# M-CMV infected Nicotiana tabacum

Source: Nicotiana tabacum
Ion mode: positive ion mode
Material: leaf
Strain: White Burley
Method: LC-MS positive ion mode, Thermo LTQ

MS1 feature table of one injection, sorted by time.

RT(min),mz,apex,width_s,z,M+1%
1.34,341.1,1.8e4,2,-,-
1.34,342.1,1.1e4,2,-,-
1.35,312.3,1.2e4,2,-,-
1.35,416.0,4.8e4,2,1,21
1.35,121.0,3.4e4,2,-,-
1.35,377.9,1.7e4,2,1,23
1.35,470.1,1.7e4,3,1,40
1.35,269.3,1.6e4,2,-,-
1.35,317.1,1.3e4,3,-,-
1.35,610.4,1.0e4,3,-,-
1.35,244.1,1.0e4,2,-,-
1.36,323.0,5.6e4,2,-,-
1.36,318.1,3.7e4,1,-,-
1.36,794.1,3.2e4,1,1,33
1.36,208.1,2.5e4,3,-,-
1.36,82.8,2.3e4,4,-,-
1.36,270.1,2.3e4,2,-,-
1.36,464.0,2.1e4,3,1,40
1.36,336.4,1.4e4,2,-,-
1.36,319.2,1.4e4,3,-,-
1.36,609.4,1.1e4,1,-,-
1.36,424.3,1.1e4,3,1,38
1.36,232.2,9.8e3,3,-,-
1.37,198.1,4.6e4,14,-,-
1.37,189.2,2.4e4,3,-,-
1.37,389.4,2.4e4,2,1,37
1.37,95.5,2.1e4,7,-,-
1.37,343.2,1.6e4,2,-,-
1.37,363.0,1.4e4,2,-,-
1.37,497.5,1.4e4,2,-,-
1.37,463.2,1.1e4,3,-,-
1.37,219.1,2.4e4,2,-,-
1.37,366.0,2.3e4,2,-,-
1.37,238.2,1.1e4,2,-,-
1.37,360.2,1.0e4,3,-,-
1.38,429.9,3.2e4,2,-,-
1.38,375.4,2.8e4,2,-,-
1.38,262.0,2.5e4,2,-,-
1.38,359.7,2.3e4,2,-,-
1.38,142.2,1.4e4,2,-,-
1.38,190.1,1.1e4,7,-,-
1.38,490.0,4.5e4,1,-,-
1.38,488.1,3.9e4,2,-,-
1.38,113.0,2.7e4,2,-,-
1.38,177.2,2.7e4,2,-,-
1.38,510.9,1.2e4,2,1,25
1.38,263.2,1.1e4,2,-,-
1.38,578.1,1.1e4,2,1,44
1.39,305.2,1.8e4,8,-,-
1.39,303.5,1.5e4,1,-,-
1.39,355.2,1.3e4,3,1,37
1.39,237.1,1.1e4,6,-,-
1.40,441.0,4.7e4,2,1,23
1.40,193.1,2.7e4,2,-,-
1.40,200.1,2.0e4,15,-,-
1.40,248.2,1.9e4,4,-,-
1.40,390.7,1.4e4,4,-,-
1.41,260.3,3.6e4,4,-,-
1.41,241.2,1.8e4,11,-,-
1.41,440.3,1.0e4,4,-,-
1.41,261.2,4.7e4,2,-,-
1.41,749.3,1.4e4,2,-,-
1.41,500.3,9.7e3,2,-,-
1.42,141.1,1.1e4,3,-,-
1.42,281.1,1.1e4,19,-,-
1.44,221.1,2.5e4,2,-,-
1.44,303.4,1.6e4,4,-,-
1.44,226.1,2.6e4,2,-,-
1.44,297.0,1.0e4,4,-,-
1.44,225.2,9.7e3,7,-,-
1.45,344.1,5.4e4,2,1,20
1.45,304.1,5.4e4,11,-,-
1.45,195.9,4.6e4,8,-,-
1.45,291.2,4.2e4,2,1,29
1.45,286.2,3.9e4,2,-,-
1.45,236.1,3.6e4,2,-,-
1.45,296.1,1.4e4,3,-,-
1.45,253.2,1.4e4,3,-,-
1.45,445.1,1.0e4,3,-,-
1.45,192.1,1.0e4,7,-,-
1.46,204.2,4.0e4,8,-,-
1.46,400.3,1.3e4,2,-,-
1.46,389.4,1.1e4,4,-,-
1.46,376.3,1.1e4,3,-,-
1.46,319.0,3.9e4,2,1,22
1.47,307.0,5.6e4,2,-,-
1.47,176.1,5.1e4,2,-,-
1.47,410.0,3.3e4,2,1,44
1.47,123.0,3.1e4,2,-,-
1.47,262.2,1.5e4,3,-,-
1.47,216.2,1.3e4,15,-,-
1.47,264.0,1.1e4,2,-,-
1.48,166.1,4.5e4,3,-,-
1.48,391.2,2.7e4,9,-,-
1.48,233.2,2.6e4,2,-,-
1.48,263.1,2.2e4,3,-,-
1.49,288.3,4.4e4,2,1,22
1.49,475.5,1.8e4,2,-,-
1.49,259.2,1.8e4,2,-,-
1.49,212.1,1.6e4,2,-,-
1.49,116.0,2.6e4,9,-,-
1.49,260.2,2.4e4,2,-,-
1.49,105.9,2.3e4,14,-,-
1.49,273.1,1.4e4,2,-,-
1.49,284.2,1.3e4,2,-,-
1.50,290.2,1.8e4,3,-,-
1.51,218.1,1.3e4,4,-,-
1.51,157.1,5.6e4,2,-,-
1.51,89.1,5.6e4,2,-,-
1.51,261.2,2.3e4,2,-,-
1.51,525.1,1.5e4,2,1,54
1.51,456.2,1.5e4,3,-,-
1.51,219.1,1.4e4,3,-,-
1.51,457.1,1.3e4,4,-,-
1.51,369.2,1.2e4,3,-,-
1.51,283.1,1.2e4,3,-,-
1.51,492.4,1.0e4,3,-,-
1.52,588.3,2.1e4,2,-,-
1.52,368.3,1.6e4,3,-,-
1.52,456.5,1.6e4,3,-,-
1.52,292.3,1.5e4,3,-,-
1.53,265.3,4.1e4,3,-,-
1.53,337.3,2.8e4,3,-,-
1.53,275.2,2.4e4,2,-,-
1.53,410.1,2.2e4,3,-,-
1.53,86.1,1.6e4,3,-,-
1.53,367.3,1.4e4,2,-,-
1.53,476.5,1.3e4,3,-,-
1.53,366.2,1.0e4,3,-,-
1.53,498.9,9.6e3,2,-,-
1.54,346.1,4.9e4,2,1,35
1.54,154.2,2.4e4,2,-,-
1.54,384.1,1.5e4,1,-,-
1.54,387.1,1.5e4,4,-,-
1.54,573.3,1.0e4,2,-,-
1.54,300.2,1.2e4,7,-,-
1.54,462.3,1.1e4,5,-,-
1.55,229.2,1.6e4,2,-,-
1.56,451.0,4.3e4,2,1,21
1.56,446.1,3.4e4,2,1,34
1.56,252.1,1.8e4,2,-,-
1.56,567.0,1.7e4,1,1,31
1.56,236.1,1.6e4,4,-,-
1.56,314.1,1.4e4,2,-,-
1.56,306.2,1.4e4,3,-,-
1.56,445.3,9.5e3,2,-,-
1.56,680.2,3.8e4,2,-,-
1.56,127.1,1.6e4,42,-,-
1.56,515.5,1.3e4,3,1,47
1.56,404.1,1.0e4,3,-,-
1.56,464.2,9.7e3,2,1,36
1.57,260.2,1.3e4,3,-,-
1.57,302.2,1.3e4,3,-,-
1.58,261.2,2.5e4,2,-,-
1.58,339.3,1.1e4,2,-,-
1.58,233.2,1.1e4,7,-,-
1.58,296.1,1.0e4,7,-,-
1.59,569.5,2.1e4,3,1,31
1.59,320.2,9.7e3,2,-,-
1.59,122.1,4.0e4,2,-,-
1.59,436.4,3.9e4,2,-,-
1.59,189.1,2.8e4,2,-,-
1.59,152.1,2.8e4,6,-,-
1.59,239.2,1.2e4,3,-,-
1.59,259.2,1.2e4,3,-,-
1.59,440.5,1.1e4,7,-,-
1.59,324.1,9.9e3,4,-,-
1.60,257.2,2.2e4,2,-,-
1.60,146.1,1.7e4,23,-,-
1.60,348.3,1.6e4,2,-,-
1.60,867.5,1.0e4,2,1,48
1.61,361.4,4.1e4,2,1,21
1.61,347.3,2.0e4,2,-,-
1.61,310.2,1.4e4,4,-,-
1.61,301.3,1.2e4,8,-,-
1.61,546.6,1.2e4,2,1,48
1.62,322.3,4.8e4,2,-,-
1.62,95.5,3.4e4,9,-,-
1.62,294.2,1.6e4,4,-,-
1.62,203.2,5.8e4,2,-,-
1.62,240.2,2.4e4,2,-,-
1.62,328.1,1.2e4,2,-,-
1.63,375.4,4.4e4,2,1,23
1.63,188.2,3.2e4,2,-,-
1.64,226.1,1.3e4,4,-,-
1.64,359.4,1.0e4,4,-,-
1.64,374.3,1.9e4,2,-,-
1.64,316.3,1.6e4,2,-,-
1.64,262.3,9.8e3,2,-,-
1.65,221.2,2.6e4,2,-,-
1.65,230.2,1.4e4,2,-,-
1.65,462.0,1.2e4,4,1,45
1.66,189.1,2.9e4,2,-,-
1.66,191.1,1.3e4,3,-,-
1.66,267.3,1.2e4,2,-,-
1.66,311.2,9.7e3,2,-,-
1.67,371.2,1.6e4,3,-,-
1.67,253.2,1.2e4,3,-,-
1.67,317.3,3.0e4,3,-,-
1.68,320.2,5.1e4,2,-,-
